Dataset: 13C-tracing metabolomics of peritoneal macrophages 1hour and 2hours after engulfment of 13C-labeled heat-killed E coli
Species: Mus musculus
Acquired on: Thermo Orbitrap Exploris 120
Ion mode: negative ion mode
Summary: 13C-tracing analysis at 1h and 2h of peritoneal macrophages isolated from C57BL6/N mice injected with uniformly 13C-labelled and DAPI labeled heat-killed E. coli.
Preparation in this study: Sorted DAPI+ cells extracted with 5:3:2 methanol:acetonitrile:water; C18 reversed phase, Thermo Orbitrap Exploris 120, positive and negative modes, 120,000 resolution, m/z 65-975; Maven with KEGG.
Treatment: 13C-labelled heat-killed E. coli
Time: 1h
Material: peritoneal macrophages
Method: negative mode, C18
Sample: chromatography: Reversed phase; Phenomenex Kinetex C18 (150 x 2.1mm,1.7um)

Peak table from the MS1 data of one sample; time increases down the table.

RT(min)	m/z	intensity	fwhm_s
0.02	127.001	3.7e5	2
0.02	78.919	3.6e5	4
0.04	158.893	9.4e4	2
0.05	188.972	1.3e5	5
0.06	126.965	4.3e5	2
0.06	141.017	6.1e5	2
0.08	98.025	9.3e4	8
0.09	134.895	4.2e5	1
0.10	234.976	7.5e5	4
0.11	89.024	9.0e4	4
0.11	188.972	1.1e5	2
0.11	136.892	1.4e5	8
0.11	158.893	1.0e5	1
0.14	158.893	9.9e4	2
0.15	234.976	7.5e5	4
0.15	161.894	1.1e5	9
0.15	126.965	4.4e5	5
0.15	162.893	2.5e5	4
0.15	93.021	1.0e5	2
0.16	158.893	1.0e5	1
0.17	75.009	1.1e5	5
0.18	158.893	9.3e4	2
0.18	93.021	8.7e4	2
0.19	141.017	6.4e5	9
0.19	188.972	1.2e5	4
0.19	89.024	9.1e4	3
0.19	164.896	1.3e5	28
0.20	103.040	3.0e5	13
0.21	134.895	4.2e5	2
0.21	115.040	9.1e4	2
0.21	98.025	8.7e4	2
0.22	158.893	9.5e4	2
0.23	234.976	7.9e5	2
0.23	126.965	4.2e5	1
0.23	188.972	1.2e5	3
0.24	93.021	9.9e4	3
0.24	101.024	1.6e5	4
0.25	162.893	2.6e5	5
0.25	75.009	1.4e5	1
0.26	134.895	6.3e5	8
0.26	112.986	3.0e5	18
0.26	136.892	1.9e5	2
0.26	161.894	1.0e5	5
0.27	158.893	9.0e4	4
0.27	93.021	9.6e4	2
0.28	68.014	1.1e5	4
0.28	126.965	4.3e5	5
0.28	127.001	3.8e5	20
0.30	120.032	2.6e5	18
0.30	158.893	8.9e4	2
0.31	68.014	1.0e5	3
0.31	161.894	1.0e5	1
0.31	98.025	9.4e4	4
0.32	103.040	2.9e5	2
0.32	101.024	1.7e5	3
0.32	93.021	9.7e4	4
0.33	136.892	1.6e5	2
0.33	101.024	1.6e5	2
0.33	114.934	9.4e4	3
0.34	80.917	3.7e5	3
0.34	160.893	1.6e5	4
0.34	98.025	8.1e4	2
0.35	136.892	1.3e5	2
0.35	78.919	3.5e5	1
0.36	162.893	2.5e5	4
0.36	93.021	1.0e5	2
0.36	114.934	8.9e4	1
0.37	80.917	3.8e5	1
0.37	161.894	1.0e5	3
0.38	162.893	2.4e5	3
0.39	103.040	3.0e5	5
0.39	136.892	1.5e5	5
0.40	101.024	1.7e5	4
0.40	98.025	8.2e4	2
0.40	83.025	2.4e5	8
0.40	188.972	1.4e5	11
0.41	771.518	1.9e5	2
0.41	821.534	1.3e5	2
0.41	795.518	1.0e5	2
0.41	161.894	1.0e5	5
0.41	885.550	6.2e5	2
0.41	235.974	6.1e5	6
0.41	722.513	4.3e5	2
0.41	78.919	3.9e5	3
0.41	773.534	3.9e5	2
0.41	786.529	2.9e5	2
0.41	788.545	2.6e5	2
0.41	750.545	2.5e5	2
0.41	819.519	2.4e5	2
0.41	838.561	2.3e5	2
0.41	810.529	2.3e5	2
0.41	766.539	2.2e5	2
0.41	747.518	2.1e5	2
0.41	748.529	2.0e5	2
0.41	823.550	9.6e4	2
0.41	80.002	8.9e4	14
0.41	834.529	8.2e4	2
0.42	234.976	8.0e5	3
0.42	141.017	6.4e5	12
0.42	126.965	4.6e5	7
